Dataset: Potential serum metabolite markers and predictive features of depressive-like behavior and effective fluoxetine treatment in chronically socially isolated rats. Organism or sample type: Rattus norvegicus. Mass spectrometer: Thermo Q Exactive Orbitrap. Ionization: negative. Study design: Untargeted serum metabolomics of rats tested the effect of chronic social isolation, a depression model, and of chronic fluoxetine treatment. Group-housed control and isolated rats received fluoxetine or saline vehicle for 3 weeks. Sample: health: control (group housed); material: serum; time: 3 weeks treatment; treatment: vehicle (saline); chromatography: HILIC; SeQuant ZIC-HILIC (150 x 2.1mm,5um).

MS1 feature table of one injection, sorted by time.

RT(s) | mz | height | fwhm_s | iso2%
595 | 219.846 | 1.3e5 | 20 | -
595 | 621.002 | 1.2e5 | 16 | -
595 | 438.484 | 1.2e5 | 16 | -
595 | 380.489 | 1.0e5 | 16 | -
595 | 567.997 | 9.1e4 | 16 | -
595 | 659.998 | 8.9e4 | 13 | -
595 | 731.001 | 8.2e4 | 16 | -
595 | 731.999 | 8.0e4 | 16 | -
595 | 413.981 | 7.3e4 | 20 | -
595 | 300.984 | 7.1e4 | 13 | -
595 | 642.331 | 7.0e4 | 10 | -
595 | 675.002 | 6.7e4 | 20 | -
595 | 620.001 | 5.9e4 | 16 | -
598 | 108.921 | 5.7e5 | 19 | -
598 | 74.940 | 5.5e5 | 23 | -
598 | 460.992 | 4.8e5 | 23 | -
598 | 106.924 | 4.7e5 | 23 | -
598 | 299.986 | 4.6e5 | 23 | -
598 | 327.486 | 4.5e5 | 16 | -
598 | 331.480 | 4.4e5 | 23 | -
598 | 409.986 | 4.0e5 | 23 | -
598 | 357.981 | 3.8e5 | 23 | -
598 | 490.490 | 3.5e5 | 20 | -
598 | 622.998 | 3.4e5 | 19 | -
598 | 623.997 | 3.0e5 | 19 | -
598 | 358.980 | 2.9e5 | 23 | -
598 | 383.485 | 2.9e5 | 20 | -
598 | 305.977 | 2.8e5 | 23 | -
598 | 595.497 | 2.7e5 | 16 | -
598 | 488.492 | 2.7e5 | 20 | -
598 | 349.003 | 2.6e5 | 26 | -
598 | 154.870 | 2.6e5 | 13 | -
598 | 596.496 | 2.5e5 | 23 | -
598 | 695.332 | 2.5e5 | 16 | -
598 | 127.945 | 2.5e5 | 23 | -
598 | 436.488 | 2.5e5 | 16 | -
598 | 293.010 | 2.4e5 | 10 | -
598 | 838.008 | 2.3e5 | 20 | 63
598 | 597.495 | 2.3e5 | 20 | -
598 | 157.864 | 2.2e5 | 13 | -
598 | 694.002 | 2.2e5 | 16 | -
598 | 498.991 | 2.2e5 | 16 | -
598 | 694.668 | 2.1e5 | 16 | -
598 | 783.006 | 2.0e5 | 16 | 76
598 | 625.994 | 2.0e5 | 20 | -
598 | 543.493 | 2.0e5 | 10 | -
598 | 110.918 | 1.9e5 | 19 | -
598 | 492.486 | 1.9e5 | 16 | -
598 | 408.987 | 1.8e5 | 19 | -
598 | 437.487 | 1.7e5 | 16 | -
598 | 696.665 | 1.6e5 | 16 | -
598 | 500.321 | 1.6e5 | 13 | -
598 | 173.998 | 1.6e5 | 19 | -
598 | 692.671 | 1.6e5 | 13 | -
598 | 594.499 | 1.6e5 | 16 | -
598 | 599.491 | 1.5e5 | 19 | -
598 | 352.989 | 1.3e5 | 23 | -
598 | 168.833 | 1.3e5 | 13 | -
598 | 302.981 | 1.3e5 | 16 | -
598 | 487.493 | 1.2e5 | 19 | -
598 | 434.489 | 1.2e5 | 20 | -
598 | 385.482 | 1.1e5 | 13 | -
598 | 159.846 | 1.0e5 | 32 | -
598 | 784.338 | 1.0e5 | 16 | -
598 | 697.998 | 1.0e5 | 10 | -
598 | 659.331 | 9.9e4 | 13 | -
598 | 359.978 | 9.9e4 | 13 | -
598 | 326.487 | 9.9e4 | 16 | -
598 | 703.502 | 9.7e4 | 10 | -
598 | 837.341 | 8.7e4 | 13 | -
598 | 658.666 | 8.4e4 | 10 | -
598 | 678.997 | 8.0e4 | 16 | -
598 | 642.996 | 6.4e4 | 13 | -
598 | 405.992 | 5.9e4 | 16 | -
601 | 193.816 | 5.6e5 | 16 | -
601 | 116.930 | 5.0e5 | 13 | -
601 | 197.023 | 3.5e5 | 23 | -
601 | 215.015 | 3.2e5 | 16 | -
601 | 213.018 | 3.1e5 | 19 | -
601 | 99.927 | 3.0e5 | 19 | -
601 | 170.834 | 2.8e5 | 16 | -
601 | 91.967 | 2.6e5 | 23 | -
601 | 252.974 | 2.6e5 | 23 | -
601 | 162.835 | 2.1e5 | 22 | -
601 | 168.837 | 2.1e5 | 19 | -
601 | 125.874 | 1.8e5 | 19 | -
601 | 84.952 | 1.5e5 | 39 | -
601 | 203.800 | 1.4e5 | 10 | -
601 | 127.872 | 1.4e5 | 26 | -
601 | 172.831 | 1.4e5 | 13 | -
601 | 446.016 | 1.2e5 | 13 | -
601 | 178.951 | 1.1e5 | 19 | -
601 | 98.950 | 1.1e5 | 19 | -
601 | 393.013 | 1.1e5 | 23 | -
601 | 199.020 | 1.0e5 | 32 | -
601 | 447.015 | 6.0e4 | 13 | -
604 | 100.935 | 5.4e5 | 16 | -
604 | 128.037 | 3.7e5 | 32 | -
604 | 190.095 | 2.6e5 | 13 | -
604 | 144.925 | 2.4e5 | 19 | -
604 | 160.838 | 1.9e5 | 16 | -
604 | 205.840 | 1.6e5 | 22 | -
604 | 278.981 | 1.1e5 | 13 | -
604 | 84.991 | 1.1e5 | 29 | -
604 | 138.861 | 6.2e4 | 29 | -
604 | 110.900 | 5.1e4 | 49 | -
607 | 397.093 | 4.1e5 | 13 | -
607 | 214.950 | 3.9e5 | 13 | -
607 | 215.051 | 3.5e5 | 16 | -
607 | 293.114 | 3.1e5 | 16 | -
607 | 126.882 | 2.2e5 | 19 | -
607 | 128.879 | 2.0e5 | 13 | -
607 | 122.026 | 2.0e5 | 19 | -
607 | 130.931 | 1.5e5 | 22 | -
607 | 198.023 | 1.5e5 | 26 | -
607 | 137.026 | 1.3e5 | 36 | -
607 | 367.105 | 1.3e5 | 16 | -
607 | 120.902 | 8.7e4 | 29 | -
607 | 116.037 | 7.7e4 | 22 | -
611 | 125.026 | 4.8e5 | 10 | -
611 | 72.993 | 3.0e5 | 26 | -
611 | 339.898 | 2.7e5 | 16 | -
611 | 341.894 | 2.5e5 | 13 | -
611 | 293.049 | 2.1e5 | 10 | -
611 | 73.030 | 2.0e5 | 19 | -
611 | 129.021 | 1.8e5 | 36 | -
611 | 115.041 | 1.7e5 | 39 | -
611 | 303.921 | 1.7e5 | 16 | -
611 | 178.052 | 1.3e5 | 32 | -
611 | 158.083 | 1.1e5 | 39 | -
611 | 170.872 | 7.9e4 | 26 | -
611 | 144.068 | 7.7e4 | 39 | -
614 | 117.021 | 4.7e5 | 22 | -
614 | 129.057 | 3.4e5 | 82 | -
614 | 342.083 | 3.4e5 | 10 | -
614 | 239.077 | 2.5e5 | 19 | -
614 | 102.958 | 2.4e5 | 19 | -
614 | 99.010 | 1.8e5 | 46 | -
614 | 239.929 | 1.8e5 | 10 | -
614 | 115.005 | 1.5e5 | 26 | -
614 | 249.957 | 1.4e5 | 10 | -
614 | 145.052 | 1.1e5 | 36 | -
614 | 104.955 | 9.6e4 | 19 | -
614 | 92.976 | 8.1e4 | 42 | -
614 | 108.903 | 7.8e4 | 36 | -
614 | 310.096 | 7.4e4 | 13 | -
614 | 96.010 | 7.3e4 | 26 | -
614 | 342.957 | 6.4e4 | 13 | -
614 | 159.067 | 4.7e4 | 13 | -
614 | 293.176 | 4.3e4 | 23 | -
617 | 89.022 | 3.7e5 | 30 | -
617 | 315.093 | 2.6e5 | 16 | -
617 | 540.331 | 1.4e5 | 23 | -
617 | 187.943 | 1.4e5 | 23 | -
617 | 89.047 | 1.1e5 | 16 | -
617 | 145.015 | 1.0e5 | 10 | -
617 | 131.047 | 9.3e4 | 20 | -
617 | 232.932 | 8.9e4 | 20 | -
617 | 144.031 | 8.4e4 | 13 | -
617 | 568.362 | 7.3e4 | 20 | -
617 | 162.895 | 6.6e4 | 16 | -
617 | 221.903 | 6.2e4 | 13 | -
617 | 160.898 | 6.0e4 | 13 | -
617 | 457.236 | 4.4e4 | 16 | -
617 | 148.045 | 4.2e4 | 13 | -
617 | 132.031 | 4.1e4 | 13 | -
617 | 156.068 | 3.9e4 | 13 | -
617 | 253.057 | 3.2e4 | 20 | -
617 | 118.052 | 3.1e4 | 20 | -
617 | 187.098 | 2.8e4 | 56 | -
617 | 188.943 | 2.7e4 | 13 | -
620 | 140.987 | 9.0e4 | 20 | -
620 | 124.009 | 4.7e4 | 13 | -
620 | 120.014 | 3.2e4 | 20 | -
620 | 100.005 | 2.6e4 | 20 | -
620 | 88.041 | 2.1e4 | 16 | -
620 | 69.009 | 1.9e4 | 13 | -
624 | 132.869 | 5.4e5 | 10 | -
624 | 103.041 | 4.1e5 | 29 | -
624 | 89.028 | 3.3e5 | 40 | -
624 | 193.816 | 3.0e5 | 10 | -
624 | 130.052 | 1.5e5 | 13 | -
624 | 157.873 | 1.3e5 | 16 | -
624 | 83.025 | 7.5e4 | 23 | -
624 | 229.953 | 5.8e4 | 13 | -
624 | 163.026 | 5.4e4 | 23 | -
624 | 178.881 | 4.9e4 | 13 | -
624 | 192.989 | 3.9e4 | 17 | -
624 | 114.021 | 3.5e4 | 20 | -
624 | 188.094 | 2.9e4 | 16 | -
624 | 379.245 | 2.5e4 | 13 | -
627 | 98.950 | 5.3e5 | 10 | -
627 | 116.930 | 5.0e5 | 17 | -
627 | 190.929 | 3.0e5 | 13 | -
627 | 86.000 | 2.3e5 | 29 | -
627 | 146.940 | 1.7e5 | 13 | -
627 | 116.073 | 8.6e4 | 50 | -
627 | 278.124 | 7.3e4 | 17 | -
627 | 192.929 | 5.1e4 | 20 | -
627 | 117.930 | 4.7e4 | 13 | -
